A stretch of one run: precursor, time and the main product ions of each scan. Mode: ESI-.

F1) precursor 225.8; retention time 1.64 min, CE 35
> 58.0[3]
> 59.0[2]
> 87.7[1]
> 122.9[1]
> 123.9[30]
> 125.9[100]
> 126.9[3]
> 127.9[29]
> 134.9[2]
> 136.9[1]
> 161.0[1]
> 164.9[2]
> 180.8[2]
> 181.0[4]
> 225.8[30]
> 226.1[2]

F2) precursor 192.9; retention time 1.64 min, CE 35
> 62.0[11]
> 80.0[2]
> 87.7[3]
> 89.9[29]
> 90.9[100]
> 91.9[4]
> 95.1[7]
> 97.0[9]
> 98.9[5]
> 103.9[4]
> 105.9[8]
> 107.9[3]
> 112.9[11]
> 129.0[3]
> 158.8[35]
> 165.0[4]
> 193.0[12]
> 193.0[3]

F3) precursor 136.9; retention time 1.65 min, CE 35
> 93.0[2]
> 136.9[100]
> 137.0[1]

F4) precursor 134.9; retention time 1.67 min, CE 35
> 134.9[100]

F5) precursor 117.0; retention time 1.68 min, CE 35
> 59.0[8]
> 70.6[1]
> 71.0[2]
> 73.0[100]
> 74.0[2]
> 74.4[1]
> 75.0[2]
> 87.7[2]
> 89.0[2]
> 90.0[1]
> 99.0[9]
> 99.9[3]
> 105.0[3]
> 116.9[15]
> 116.9[3]
> 117.0[21]
> 117.1[2]
> 117.2[1]

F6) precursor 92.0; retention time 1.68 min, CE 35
> 51.5[11]
> 52.6[12]
> 52.6[14]
> 54.4[12]
> 65.0[25]
> 66.0[100]
> 69.4[13]
> 70.8[13]
> 81.4[14]
> 87.7[19]
> 87.7[26]
> 91.9[14]
> 92.0[20]

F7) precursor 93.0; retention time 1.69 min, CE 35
> 56.3[3]
> 56.5[3]
> 58.2[4]
> 58.3[3]
> 58.9[3]
> 59.5[3]
> 62.1[3]
> 65.0[4]
> 66.0[100]
> 70.1[3]
> 70.7[3]
> 76.2[3]
> 87.7[5]
> 87.7[7]
> 88.2[4]
> 92.9[8]
> 93.0[6]
> 93.0[6]

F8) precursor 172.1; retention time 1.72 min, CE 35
> 131.1[2]
> 156.1[51]
> 157.1[5]
> 170.1[1]
> 172.1[100]

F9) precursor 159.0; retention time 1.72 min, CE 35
> 58.0[39]
> 59.0[2]
> 59.0[2]
> 60.0[10]
> 69.0[11]
> 71.0[1]
> 87.0[6]
> 97.1[1]
> 103.0[60]
> 104.0[8]
> 113.0[9]
> 115.0[2]
> 131.0[100]
> 132.0[14]
> 158.9[1]
> 159.0[4]

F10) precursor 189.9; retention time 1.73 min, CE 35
> 62.0[7]
> 87.9[13]
> 89.0[2]
> 102.0[100]
> 102.9[95]
> 102.9[37]
> 103.9[22]
> 104.9[2]
> 105.9[2]
> 117.0[2]
> 117.9[10]
> 118.9[9]
> 123.9[3]
> 143.9[29]
> 145.9[95]
> 146.9[23]
> 161.9[13]
> 189.9[3]

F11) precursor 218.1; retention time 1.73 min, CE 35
> 156.1[17]
> 172.1[100]
> 173.1[7]

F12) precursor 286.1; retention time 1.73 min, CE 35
> 69.0[70]
> 113.0[100]

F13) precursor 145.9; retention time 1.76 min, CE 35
> 58.0[25]
> 62.0[8]
> 87.9[20]
> 89.9[2]
> 101.1[4]
> 102.0[38]
> 102.0[3]
> 102.1[3]
> 102.9[16]
> 102.9[100]
> 102.9[12]
> 103.9[10]
> 105.9[3]
> 117.9[5]
> 118.9[4]
> 119.9[4]
> 123.9[8]
> 145.9[7]

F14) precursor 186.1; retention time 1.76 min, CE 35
> 58.0[2]
> 62.0[30]
> 66.0[16]
> 69.0[3]
> 102.9[2]
> 113.0[8]
> 122.9[1]
> 125.1[15]
> 139.9[7]
> 139.9[4]
> 140.9[6]
> 142.9[1]
> 155.9[1]
> 156.1[36]
> 157.1[4]
> 157.9[1]
> 157.9[3]
> 186.1[100]

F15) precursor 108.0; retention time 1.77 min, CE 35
> 62.0[100]
> 62.9[2]
> 91.9[1]
> 94.9[8]
> 95.9[11]
> 96.9[2]
> 108.0[1]

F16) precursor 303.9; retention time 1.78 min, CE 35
> 62.0[1]
> 81.0[1]
> 87.0[3]
> 91.9[1]
> 102.0[13]
> 102.9[6]
> 103.0[19]
> 115.0[6]
> 131.0[100]
> 132.5[1]
> 145.9[23]
> 159.0[76]
> 159.8[3]
> 189.9[6]
> 195.8[1]
> 203.9[3]
> 247.9[5]
> 259.9[4]

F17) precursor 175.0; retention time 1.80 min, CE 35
> 62.0[78]
> 84.9[1]
> 95.9[3]
> 96.0[2]
> 103.9[5]
> 113.0[1]
> 119.0[36]
> 129.1[3]
> 131.0[1]
> 134.0[1]
> 147.0[100]
> 148.0[2]
> 148.0[12]
> 158.1[1]
> 158.1[3]
> 175.0[8]
> 175.0[2]
> 175.1[1]

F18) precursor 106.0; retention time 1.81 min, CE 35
> 55.0[1]
> 62.0[1]
> 64.0[10]
> 65.0[13]
> 66.0[1]
> 68.1[1]
> 80.9[1]
> 87.7[1]
> 87.7[2]
> 91.9[1]
> 105.9[1]
> 106.0[64]
> 106.0[100]

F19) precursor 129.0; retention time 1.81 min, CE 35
> 59.0[2]
> 66.0[2]
> 66.0[1]
> 69.0[7]
> 70.6[1]
> 75.0[12]
> 75.9[1]
> 76.0[2]
> 81.1[1]
> 85.1[2]
> 86.9[1]
> 87.0[100]
> 87.7[1]
> 88.0[4]
> 103.0[80]
> 104.0[10]
> 113.0[10]
> 115.9[1]

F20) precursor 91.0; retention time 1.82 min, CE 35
> 51.5[70]
> 51.6[71]
> 55.1[80]
> 59.1[68]
> 87.7[84]
> 90.7[100]

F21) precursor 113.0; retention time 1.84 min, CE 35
> 69.0[100]
> 70.0[1]
> 113.0[6]

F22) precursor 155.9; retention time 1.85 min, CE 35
> 58.0[100]
> 59.0[1]
> 155.9[93]
> 156.1[1]

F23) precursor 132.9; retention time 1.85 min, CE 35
> 132.9[100]

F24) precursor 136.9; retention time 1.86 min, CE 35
> 91.0[1]
> 93.0[4]
> 136.9[100]
> 137.0[2]

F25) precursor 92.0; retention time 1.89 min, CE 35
> 50.1[7]
> 57.3[7]
> 59.6[7]
> 66.0[100]
> 74.9[6]
> 81.0[9]
> 87.7[20]
> 87.7[9]
> 91.9[9]

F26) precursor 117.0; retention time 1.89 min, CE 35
> 59.0[6]
> 73.0[100]
> 74.0[3]
> 75.0[1]
> 87.0[1]
> 87.7[2]
> 90.0[2]
> 91.9[2]
> 99.0[9]
> 99.9[6]
> 116.9[30]
> 116.9[8]
> 117.0[23]
> 117.1[2]

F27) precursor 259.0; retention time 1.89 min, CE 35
> 58.0[24]
> 87.7[9]
> 102.9[23]
> 103.9[14]
> 146.9[38]
> 155.0[91]
> 157.9[53]
> 159.9[65]
> 169.0[20]
> 175.0[42]
> 189.0[27]
> 190.9[8]
> 195.0[55]
> 221.8[100]
> 222.8[9]
> 223.8[54]
> 259.0[13]
> 259.0[8]

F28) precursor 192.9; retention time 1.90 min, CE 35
> 62.0[11]
> 87.7[3]
> 87.7[3]
> 89.9[25]
> 90.9[100]
> 91.9[3]
> 91.9[6]
> 95.1[6]
> 97.0[10]
> 102.9[3]
> 103.9[2]
> 105.9[7]
> 112.9[9]
> 129.0[5]
> 134.9[3]
> 158.8[46]
> 165.0[5]
> 193.0[25]

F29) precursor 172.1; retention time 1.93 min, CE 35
> 131.1[2]
> 156.1[54]
> 157.1[5]
> 170.1[1]
> 172.1[100]

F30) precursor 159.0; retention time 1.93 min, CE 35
> 58.0[37]
> 59.0[2]
> 59.0[2]
> 60.0[10]
> 69.0[11]
> 71.0[2]
> 87.0[9]
> 88.0[1]
> 97.1[1]
> 103.0[64]
> 104.0[8]
> 113.0[8]
> 115.0[4]
> 131.0[100]
> 132.0[13]
> 159.0[3]

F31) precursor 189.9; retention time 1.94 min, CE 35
> 62.0[5]
> 87.9[12]
> 89.0[2]
> 102.0[100]
> 102.9[91]
> 102.9[31]
> 103.9[17]
> 104.9[2]
> 105.9[2]
> 117.9[9]
> 118.9[7]
> 119.9[1]
> 123.9[3]
> 143.9[22]
> 145.9[74]
> 146.9[18]
> 161.9[8]
> 189.9[2]

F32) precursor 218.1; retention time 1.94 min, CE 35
> 156.1[18]
> 172.1[100]
> 173.1[7]

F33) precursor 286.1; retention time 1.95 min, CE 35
> 69.0[70]
> 113.0[100]

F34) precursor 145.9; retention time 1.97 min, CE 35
> 58.0[25]
> 62.0[8]
> 84.1[2]
> 87.9[22]
> 89.9[3]
> 90.9[4]
> 101.1[2]
> 102.0[40]
> 102.9[21]
> 102.9[100]
> 102.9[13]
> 103.9[10]
> 105.9[4]
> 117.9[5]
> 118.9[4]
> 119.9[5]
> 123.9[9]
> 145.9[7]

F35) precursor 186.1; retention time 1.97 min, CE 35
> 62.0[28]
> 66.0[24]
> 69.0[3]
> 102.9[2]
> 113.0[5]
> 122.9[3]
> 125.1[14]
> 139.9[9]
> 139.9[8]
> 140.9[6]
> 142.9[1]
> 142.9[4]
> 155.9[2]
> 156.1[37]
> 157.1[4]
> 157.9[2]
> 157.9[4]
> 186.1[100]

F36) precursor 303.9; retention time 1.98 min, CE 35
> 62.0[1]
> 87.0[2]
> 87.7[2]
> 91.9[2]
> 102.0[12]
> 102.9[6]
> 103.0[20]
> 115.0[7]
> 131.0[100]
> 145.9[21]
> 159.0[72]
> 159.8[3]
> 173.0[2]
> 189.9[8]
> 203.9[3]
> 247.9[7]
> 248.6[1]
> 259.9[4]

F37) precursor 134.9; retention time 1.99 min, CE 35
> 134.9[100]

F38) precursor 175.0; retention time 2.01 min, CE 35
> 62.0[77]
> 69.0[2]
> 80.0[1]
> 87.7[2]
> 95.9[3]
> 96.0[1]
> 103.9[5]
> 113.0[1]
> 119.0[33]
> 120.0[1]
> 129.1[3]
> 130.9[2]
> 131.0[1]
> 147.0[100]
> 148.0[3]
> 148.0[14]
> 158.1[3]
> 175.0[9]

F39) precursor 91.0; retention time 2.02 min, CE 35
> 53.5[40]
> 54.2[39]
> 54.4[54]
> 55.0[56]
> 55.0[43]
> 59.2[41]
> 59.9[43]
> 62.1[52]
> 67.9[46]
> 70.8[49]
> 75.3[48]
> 75.9[51]
> 81.0[53]
> 81.0[68]
> 87.7[67]
> 87.7[100]

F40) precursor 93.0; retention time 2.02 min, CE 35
> 55.0[16]
> 56.4[15]
> 60.9[15]
> 62.0[15]
> 62.8[16]
> 66.0[100]
> 70.7[14]
> 87.7[24]
> 87.7[31]
> 92.9[34]
> 93.0[29]
> 93.0[42]

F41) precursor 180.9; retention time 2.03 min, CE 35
> 58.0[69]
> 60.0[7]
> 80.9[1]
> 83.0[1]
> 92.9[1]
> 114.9[11]
> 116.9[57]
> 117.9[1]
> 136.9[1]
> 136.9[2]
> 137.9[3]
> 180.8[7]
> 180.9[100]
> 180.9[1]

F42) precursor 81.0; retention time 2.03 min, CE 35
> 66.0[13]
> 67.4[15]
> 70.6[16]
> 70.6[13]
> 79.3[14]
> 80.9[100]
> 81.0[26]

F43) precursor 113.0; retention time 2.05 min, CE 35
> 69.0[100]
> 113.0[6]

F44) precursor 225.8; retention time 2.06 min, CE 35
> 58.0[2]
> 59.0[2]
> 87.7[1]
> 87.7[1]
> 91.9[2]
> 123.9[30]
> 125.9[100]
> 126.9[5]
> 127.9[29]
> 136.9[1]
> 141.9[1]
> 180.8[2]
> 181.0[5]
> 182.0[2]
> 225.8[27]
> 226.0[1]
> 226.1[2]

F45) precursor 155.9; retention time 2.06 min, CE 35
> 58.0[85]
> 59.0[1]
> 155.9[100]
> 156.1[1]

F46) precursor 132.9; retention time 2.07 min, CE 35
> 132.9[100]

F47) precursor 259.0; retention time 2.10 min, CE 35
> 58.0[11]
> 63.0[10]
> 69.0[9]
> 91.9[13]
> 102.9[19]
> 146.9[29]
> 155.0[64]
> 157.9[30]
> 159.9[46]
> 169.0[21]
> 175.0[39]
> 189.0[26]
> 195.0[44]
> 220.8[7]
> 221.8[100]
> 222.8[14]
> 223.8[57]
> 259.0[8]

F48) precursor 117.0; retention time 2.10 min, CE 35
> 59.0[8]
> 71.0[2]
> 73.0[100]
> 74.0[3]
> 75.0[2]
> 87.7[2]
> 87.7[4]
> 87.7[1]
> 89.8[1]
> 99.0[7]
> 99.9[3]
> 105.0[3]
> 109.2[1]
> 111.1[1]
> 116.9[15]
> 116.9[7]
> 117.0[21]
> 117.1[4]

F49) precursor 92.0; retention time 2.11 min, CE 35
> 55.0[8]
> 55.1[8]
> 59.4[8]
> 60.0[8]
> 62.1[9]
> 65.0[11]
> 66.0[100]
> 70.7[9]
> 78.8[8]
> 80.1[9]
> 81.1[9]
> 87.7[27]
> 87.7[15]
> 91.9[13]
> 92.0[15]

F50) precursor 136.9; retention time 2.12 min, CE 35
> 93.0[3]
> 136.9[100]
> 137.0[1]

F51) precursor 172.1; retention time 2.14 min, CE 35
> 131.1[2]
> 156.1[60]
> 157.1[6]
> 170.1[1]
> 172.1[100]

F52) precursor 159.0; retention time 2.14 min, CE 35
> 58.0[42]
> 59.0[2]
> 59.0[2]
> 60.0[11]
> 69.0[10]
> 71.0[2]
> 87.0[8]
> 88.0[1]
> 97.1[1]
> 103.0[64]
> 104.0[8]
> 113.0[7]
> 115.0[4]
> 131.0[100]
> 132.0[13]
> 158.9[1]
> 159.0[4]

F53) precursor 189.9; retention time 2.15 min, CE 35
> 62.0[5]
> 87.9[11]
> 89.0[2]
> 102.0[100]
> 102.9[88]
> 102.9[31]
> 103.9[20]
> 104.9[2]
> 105.9[2]
> 117.9[9]
> 118.9[8]
> 119.9[1]
> 123.9[2]
> 143.9[22]
> 145.9[73]
> 146.9[21]
> 161.9[9]
> 189.9[2]

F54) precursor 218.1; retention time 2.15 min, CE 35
> 156.1[21]
> 157.1[1]
> 172.1[100]
> 173.1[8]

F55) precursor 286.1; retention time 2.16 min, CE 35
> 69.0[83]
> 113.0[100]

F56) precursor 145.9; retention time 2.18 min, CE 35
> 58.0[25]
> 62.0[11]
> 87.9[22]
> 90.9[2]
> 101.1[2]
> 102.0[39]
> 102.0[3]
> 102.1[2]
> 102.9[17]
> 102.9[100]
> 102.9[11]
> 103.9[8]
> 105.9[4]
> 117.9[5]
> 118.9[4]
> 119.9[4]
> 123.9[8]
> 145.9[6]

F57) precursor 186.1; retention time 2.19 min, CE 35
> 58.0[2]
> 62.0[32]
> 66.0[15]
> 69.0[3]
> 97.1[2]
> 102.9[3]
> 113.0[5]
> 125.1[13]
> 139.9[9]
> 139.9[5]
> 140.9[7]
> 142.9[1]
> 142.9[3]
> 156.1[36]
> 157.1[3]
> 157.9[2]
> 157.9[4]
> 186.1[100]

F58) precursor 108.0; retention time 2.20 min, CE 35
> 62.0[100]
> 62.9[2]
> 64.9[1]
> 94.9[8]
> 95.9[9]
> 96.9[2]

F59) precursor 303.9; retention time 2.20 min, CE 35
> 62.0[2]
> 87.0[3]
> 91.9[2]
> 91.9[1]
> 102.0[13]
> 102.9[6]
> 103.0[20]
> 115.0[7]
> 125.9[1]
> 131.0[100]
> 145.9[22]
> 159.0[55]
> 159.8[3]
> 172.1[1]
> 189.9[4]
> 203.9[3]
> 247.9[3]
> 259.9[3]

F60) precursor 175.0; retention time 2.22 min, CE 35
> 62.0[77]
> 87.7[2]
> 95.9[2]
> 96.0[2]
> 103.9[6]
> 119.0[33]
> 120.0[2]
> 129.1[4]
> 130.9[1]
> 131.0[2]
> 131.0[1]
> 147.0[100]
> 147.0[1]
> 148.0[16]
> 158.1[3]
> 161.9[2]
> 175.0[7]
> 175.1[2]

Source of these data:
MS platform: Thermo Q Exactive Orbitrap
Run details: run type: blank
Data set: Metabolomic analysis of Axon Regeneration in Xenopus laevis Retina
